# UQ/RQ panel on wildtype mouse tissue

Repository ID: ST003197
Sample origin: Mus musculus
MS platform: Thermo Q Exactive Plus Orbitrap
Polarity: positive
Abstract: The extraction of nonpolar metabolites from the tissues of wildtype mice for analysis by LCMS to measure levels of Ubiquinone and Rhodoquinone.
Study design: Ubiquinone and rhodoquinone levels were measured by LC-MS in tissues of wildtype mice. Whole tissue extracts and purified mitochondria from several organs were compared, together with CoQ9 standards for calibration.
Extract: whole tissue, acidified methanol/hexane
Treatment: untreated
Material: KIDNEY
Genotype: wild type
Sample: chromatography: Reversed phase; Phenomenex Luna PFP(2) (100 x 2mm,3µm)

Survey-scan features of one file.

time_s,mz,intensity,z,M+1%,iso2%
28,837.553,1.2e5,-,-,-
29,815.693,1.2e5,-,-,-
29,732.552,1.1e5,1,44,-
29,792.556,8.6e6,1,50,14
29,806.569,1.7e6,1,54,-
29,834.604,5.9e5,1,50,-
29,808.589,5.3e5,1,38,-
29,758.570,5.2e5,1,43,-
29,783.574,3.7e5,-,-,-
29,814.525,3.7e5,-,-,-
29,810.607,3.5e5,1,43,-
29,788.628,3.4e5,1,46,-
29,760.585,3.3e5,1,38,-
29,784.593,2.8e5,1,33,-
29,818.599,2.8e5,1,51,22
29,734.569,2.6e5,1,42,11
29,738.544,2.5e5,1,46,-
29,815.546,1.6e5,-,-,-
29,791.544,1.6e5,-,-,-
29,804.561,1.5e5,1,46,-
29,832.588,1.4e5,1,54,-
29,778.565,1.4e5,1,45,86
29,828.551,1.3e5,1,53,54
29,816.562,1.2e5,-,-,-
29,787.600,1.1e5,-,-,-
29,928.776,1.0e5,1,56,18
29,746.580,9.9e4,1,44,-
29,854.571,9.7e4,1,52,-
29,840.539,8.0e4,1,63,-
29,728.553,7.7e4,-,-,-
29,730.549,7.4e4,-,-,-
29,652.537,2.4e5,1,31,9
29,692.525,7.5e4,1,52,15
29,768.554,3.6e6,1,46,14
29,836.550,2.5e5,-,-,-
29,718.538,2.3e5,1,42,18
29,837.534,1.3e5,-,-,-
38,764.533,9.2e4,-,-,-
38,704.581,1.2e5,-,-,-
38,726.542,1.9e5,-,-,-
38,748.526,1.4e5,1,56,-
39,751.547,2.2e5,1,59,-
39,774.541,2.0e5,-,-,-
39,740.525,1.4e5,-,-,-
39,724.528,4.0e5,1,49,-
39,766.540,3.6e5,1,50,-
39,762.538,1.2e5,-,-,-
39,743.543,7.4e4,-,-,-
39,754.541,9.3e4,-,-,-
39,651.534,2.6e5,1,49,-
39,775.546,1.1e5,-,-,-
40,784.598,1.1e5,-,-,-
40,792.557,3.4e6,1,51,-
40,703.575,2.7e5,-,-,-
40,742.538,1.6e5,-,-,-
40,727.548,7.9e4,-,-,-
40,750.543,4.8e5,-,-,-
40,700.528,9.1e4,-,-,-
40,738.544,1.3e5,1,46,-
43,888.569,1.6e5,-,-,-
44,904.591,5.4e5,1,52,25
44,808.597,1.9e5,-,-,-
44,928.587,1.0e5,-,-,-
45,809.578,7.4e4,-,-,-
46,815.544,1.0e5,-,-,-
46,830.515,7.5e4,-,-,-
48,768.660,1.0e5,-,-,-
49,809.603,7.1e4,-,-,-
50,809.579,7.1e4,-,-,-
50,784.600,9.8e4,-,-,-
51,784.578,8.5e4,-,-,-
53,773.491,1.8e5,-,-,-
53,751.525,3.3e5,1,61,18
53,796.567,1.0e5,1,51,-
57,809.605,7.2e4,-,-,-
58,620.437,8.1e4,1,39,-
60,784.601,9.7e4,-,-,-
60,628.538,4.9e5,-,-,-
60,815.549,7.5e4,-,-,-
63,809.584,7.1e4,-,-,-
65,768.847,7.2e4,-,-,-
67,809.605,7.7e4,-,-,-
67,718.538,3.5e5,-,-,-
67,784.579,9.6e4,-,-,-
67,719.541,1.6e5,-,-,-
70,784.578,8.9e4,-,-,-
71,627.535,1.1e6,-,-,-
74,809.583,7.0e4,-,-,-
74,791.539,3.1e5,-,-,-
77,768.554,1.1e7,1,48,-
81,790.534,6.3e5,-,-,-
81,768.265,9.3e4,-,-,-
82,770.560,1.4e6,1,20,-
82,768.324,1.0e5,-,-,-
82,809.605,8.0e4,-,-,-
83,784.603,8.7e4,-,-,-
88,814.548,1.1e5,-,-,-
88,784.579,8.7e4,-,-,-
90,629.547,2.0e5,-,-,-
93,889.577,7.4e4,-,-,-
95,809.605,8.5e4,-,-,-
96,814.524,1.1e5,-,-,-
98,784.580,9.1e4,-,-,-
98,814.547,9.3e4,-,-,-
99,616.176,9.7e4,-,-,-
102,836.526,3.0e5,1,55,-
103,838.529,9.5e4,-,-,-
104,876.617,7.7e4,1,61,-
105,808.600,1.5e5,-,-,-
106,814.547,1.0e5,-,-,-
106,852.506,9.9e4,-,-,-
107,808.573,1.5e5,-,-,-
116,784.580,1.0e5,-,-,-
117,814.526,1.1e5,-,-,-
119,814.553,1.0e5,-,-,-
119,798.538,9.5e4,-,-,-
123,814.559,9.9e4,-,-,-
125,776.559,1.5e6,1,51,-
125,814.529,1.0e5,-,-,-
125,814.557,9.6e4,-,-,-
125,809.607,7.1e4,-,-,-
126,603.533,1.1e5,-,-,-
126,808.600,1.7e5,-,-,-
128,809.607,7.6e4,-,-,-
130,878.624,7.9e4,1,56,-
130,745.558,4.1e5,-,-,-
130,814.559,1.0e5,-,-,-
131,814.532,1.1e5,1,45,-
133,744.555,8.8e5,-,-,-
138,814.559,1.0e5,-,-,-
141,814.532,9.7e4,-,-,-
143,784.581,1.1e5,-,-,-
157,784.580,1.1e5,-,-,-
158,814.562,1.2e5,-,-,-
158,814.544,1.2e5,-,-,-
164,784.580,1.1e5,-,-,-
167,814.539,1.0e5,-,-,-
168,784.604,1.2e5,-,-,-
170,814.565,1.2e5,-,-,-
171,784.580,1.2e5,-,-,-
171,784.603,1.3e5,-,-,-
171,814.543,1.1e5,-,-,-
173,784.580,1.2e5,-,-,-
174,784.604,1.2e5,-,-,-
177,784.580,1.2e5,-,-,-
184,814.545,1.2e5,-,-,-
191,814.567,1.1e5,-,-,-
191,784.580,1.2e5,-,-,-
206,814.548,1.2e5,-,-,-
208,814.569,1.2e5,-,-,-
236,814.557,4.5e5,-,-,-
236,813.680,8.9e4,-,-,-
236,630.553,7.2e4,1,30,-
237,701.561,1.5e5,-,-,-
238,702.547,3.4e5,-,-,-
238,746.566,1.5e5,-,-,-
238,772.581,8.3e4,-,-,-
239,752.560,1.9e6,1,47,19
239,760.586,9.8e5,1,45,-
239,734.570,7.2e5,-,-,-
239,762.497,6.4e5,1,51,-
239,788.626,3.5e5,1,47,-
239,836.549,2.8e5,-,-,-
239,815.579,2.1e5,-,-,-
239,756.557,1.6e5,1,45,-
239,815.698,1.3e5,1,34,-
239,838.554,7.3e4,-,-,-
239,758.570,9.9e5,1,45,-
239,784.593,5.1e5,-,-,-
239,764.553,3.2e5,1,47,-
239,775.543,7.3e4,-,-,-
240,780.557,4.0e5,1,47,-
240,792.590,4.7e6,1,51,18
240,828.550,3.8e5,1,55,-
240,814.572,3.8e5,-,-,-
240,790.559,3.7e5,1,54,-
240,735.573,3.3e5,1,28,6
240,830.564,2.8e5,1,48,-
240,804.559,9.9e4,1,52,-
240,732.555,8.4e4,1,43,-
240,750.540,8.3e4,-,-,-
241,806.569,6.9e6,1,51,18
241,782.570,7.8e5,1,50,-
241,810.605,6.6e5,1,43,-
241,818.604,6.4e5,1,53,21
241,834.603,5.2e5,1,52,-
241,778.572,4.3e5,1,39,-
241,786.604,4.0e5,1,43,-
241,728.560,2.5e5,1,47,-
241,785.591,2.0e5,-,-,-
241,816.571,1.9e5,1,46,-
241,928.773,1.8e5,1,66,23
241,730.572,1.0e5,-,-,-
242,812.521,4.9e5,-,-,-
242,954.792,7.6e4,1,62,24
242,813.539,2.7e5,-,-,-
242,832.583,2.7e5,1,52,-
242,902.755,7.9e4,1,52,11
243,738.507,7.6e5,1,48,20
244,620.437,1.2e5,-,-,-
245,714.511,7.6e4,1,54,-
245,628.196,1.9e6,1,57,45
245,788.513,7.6e5,1,50,-
245,821.517,7.6e4,-,-,-
246,722.507,1.2e5,1,42,-
246,688.516,8.6e4,-,-,-
247,678.479,1.1e5,1,49,-
247,634.452,1.1e5,-,-,-
247,986.717,1.2e5,1,71,-
247,716.548,9.3e4,1,49,-
247,906.560,7.2e4,1,63,-
247,658.509,7.2e4,1,52,-
248,600.470,7.1e4,-,-,-
249,672.524,1.4e5,1,47,-
249,628.499,1.3e5,-,-,-
249,644.500,8.1e4,-,-,-
250,970.723,9.7e4,1,61,-
251,642.508,1.0e5,-,-,-
251,685.389,9.5e4,-,-,-
253,856.521,1.4e5,1,61,-
253,706.521,1.1e5,2,76,-
253,736.045,8.3e4,1,24,-
253,619.457,7.7e4,2,70,-
253,612.505,7.2e4,-,-,-
253,934.568,1.4e5,1,62,-
254,648.482,1.1e5,-,-,-
255,702.216,1.9e6,1,67,53
255,662.510,1.2e5,-,-,-
255,735.549,1.0e5,-,-,-
255,677.500,1.0e5,2,75,-
255,603.966,1.2e5,1,21,-
255,674.516,9.4e4,1,58,-
255,736.543,7.9e4,-,-,-
256,641.367,1.4e5,1,35,16
256,729.419,7.1e4,-,-,-
256,603.537,7.0e4,-,-,-
256,962.632,2.0e5,1,64,25
256,603.450,1.5e5,-,-,-
257,690.527,3.0e5,-,-,-
257,661.507,2.9e5,-,-,-
257,632.485,2.3e5,1,42,-
257,720.549,1.4e5,-,-,-
258,818.685,1.1e5,-,-,-
258,656.513,8.6e4,-,-,-
258,840.661,8.3e4,1,77,-
259,719.549,3.1e5,2,79,-
259,748.568,2.8e5,2,82,-
259,691.029,2.2e5,2,62,-
259,662.008,2.1e5,-,-,-
259,778.091,1.8e5,2,68,-
259,632.987,1.6e5,-,-,-
261,806.592,2.1e5,1,61,-
261,776.234,1.0e6,1,74,63
261,777.590,2.2e5,-,-,-
261,807.112,1.5e5,1,28,-
261,679.453,1.4e5,-,-,-
263,835.631,1.3e5,2,90,-
264,893.692,9.4e4,1,78,-
264,864.649,8.4e4,2,101,-
267,806.564,1.4e5,-,-,-
270,850.253,1.0e6,1,82,71
270,680.615,1.0e5,1,44,-
270,730.560,9.1e4,-,-,-
270,808.696,7.0e4,-,-,-
271,888.638,3.7e5,1,56,21
271,712.469,1.7e5,1,57,-
271,672.539,1.7e5,1,49,-
271,798.648,1.1e5,-,-,-
271,808.704,8.6e4,-,-,-
271,824.661,8.2e4,-,-,-
271,860.603,8.1e4,1,75,-
271,695.448,7.4e4,-,-,-
271,634.543,1.2e6,1,44,14
271,658.542,1.2e6,-,-,-
271,830.635,4.7e5,1,53,-
271,639.496,3.7e5,-,-,-
271,684.554,3.1e5,1,64,-
271,613.482,1.6e5,-,-,-
271,816.619,1.4e5,1,59,-
271,614.489,1.0e5,-,-,-
271,667.526,9.8e4,-,-,-
271,689.499,9.7e4,-,-,-
271,677.492,8.0e4,-,-,-
271,802.612,7.5e4,-,-,-
271,800.643,7.3e4,1,78,-
271,668.525,7.3e4,-,-,-
272,806.564,1.2e6,1,54,12
272,617.515,9.5e5,1,46,-
272,792.578,8.1e5,1,52,-
272,832.666,7.5e5,1,52,14
272,810.695,7.4e5,1,51,-
272,686.560,5.5e5,1,52,-
272,691.513,3.5e5,1,40,-
272,744.563,3.2e5,1,52,26
272,603.532,2.8e5,1,43,-
272,758.574,2.7e5,1,55,-
272,768.543,2.6e5,1,57,-
272,874.797,2.5e5,1,55,-
272,895.725,2.4e5,-,-,-
272,835.584,2.4e5,-,-,-
272,760.584,2.1e5,1,64,-
272,642.520,2.1e5,-,-,-
272,967.719,2.0e5,1,61,-
272,818.603,1.8e5,1,55,-
272,876.814,1.8e5,-,-,-
272,896.744,1.8e5,-,-,-
272,921.738,1.7e5,-,-,-
272,898.787,1.6e5,-,-,-
272,812.512,1.6e5,-,-,-
272,615.584,1.6e5,1,36,-
272,601.524,1.6e5,1,38,-
272,919.722,1.5e5,-,-,-
272,643.530,1.5e5,-,-,-
272,869.704,1.4e5,-,-,-
272,787.608,1.3e5,-,-,-
272,922.754,1.3e5,1,75,62
272,917.697,1.3e5,-,-,-
272,920.736,1.2e5,-,-,-
272,868.699,1.1e5,-,-,-
272,788.520,1.1e5,1,59,-
272,972.735,1.1e5,1,66,-
272,776.553,1.1e5,1,73,-
272,910.727,1.1e5,-,-,-
272,974.746,1.1e5,1,72,-
272,785.658,1.1e5,-,-,-
272,891.686,1.0e5,1,70,-
272,928.780,1.0e5,-,-,-
272,909.704,1.0e5,-,-,-
272,867.703,9.9e4,-,-,-
272,749.514,9.8e4,-,-,-
272,706.516,9.7e4,-,-,-
272,764.520,9.5e4,-,-,-
272,814.667,9.3e4,1,75,-
272,766.668,9.1e4,1,49,-
272,901.796,9.0e4,-,-,-
272,783.584,8.9e4,-,-,-
272,757.626,8.9e4,-,-,-
272,809.565,8.3e4,-,-,-
272,631.555,8.2e4,-,-,-
272,736.529,8.1e4,1,49,-
272,915.696,8.1e4,-,-,-
272,935.733,8.1e4,-,-,-
272,846.733,7.9e4,-,-,-
272,790.561,7.9e4,-,-,-
272,879.754,7.7e4,-,-,-
272,848.618,7.3e4,-,-,-
272,994.723,7.2e4,1,72,-
272,842.672,7.1e4,-,-,-
272,843.674,7.0e4,-,-,-
272,936.752,5.0e5,1,70,-
272,962.774,4.4e5,1,66,32
272,705.525,2.4e5,-,-,-
272,941.703,2.0e5,1,67,-
272,900.815,1.8e5,-,-,-
272,897.744,1.7e5,-,-,-
272,872.786,1.7e5,-,-,-
272,938.780,1.6e5,-,-,-
272,607.393,1.5e5,-,-,-
272,852.700,1.2e5,-,-,-
272,786.605,1.2e5,-,-,-
272,844.647,1.0e5,1,69,-
272,870.719,9.8e4,1,67,-
272,720.559,9.0e4,-,-,-
272,804.624,8.2e4,-,-,-
272,903.808,7.6e4,-,-,-
272,813.491,7.6e4,-,-,-
272,734.556,7.4e4,-,-,-
272,813.648,7.2e4,-,-,-
273,700.572,4.9e5,1,52,-
273,714.591,2.8e5,1,56,-
273,719.539,1.3e5,-,-,-
273,960.763,8.5e4,-,-,-
273,718.541,7.4e4,-,-,-
273,699.607,7.0e4,-,-,-
274,610.634,2.7e5,1,39,-
274,674.532,1.7e5,-,-,-
274,772.599,1.5e5,1,60,-
274,624.605,1.5e5,-,-,-
274,728.601,1.1e5,1,64,-
274,698.598,8.4e4,-,-,-
274,934.733,7.5e4,-,-,-
274,939.836,2.0e5,1,63,19
274,694.548,7.5e4,-,-,-
274,750.657,7.1e4,-,-,-
276,961.803,1.2e5,1,61,-
277,644.596,8.8e4,-,-,-
277,662.600,7.4e4,-,-,-
279,615.495,8.7e4,-,-,-
279,641.513,8.4e4,-,-,-
279,636.556,7.2e4,-,-,-
279,916.746,8.9e4,-,-,-
279,917.727,7.7e4,-,-,-
280,778.691,8.2e4,1,54,-
280,924.270,6.1e5,1,87,78
280,696.474,3.7e5,1,54,13
280,679.450,1.8e5,-,-,-
280,629.568,9.4e4,-,-,-
280,872.723,8.1e4,1,67,-
280,909.696,7.8e4,-,-,-
281,623.386,1.8e6,1,43,11
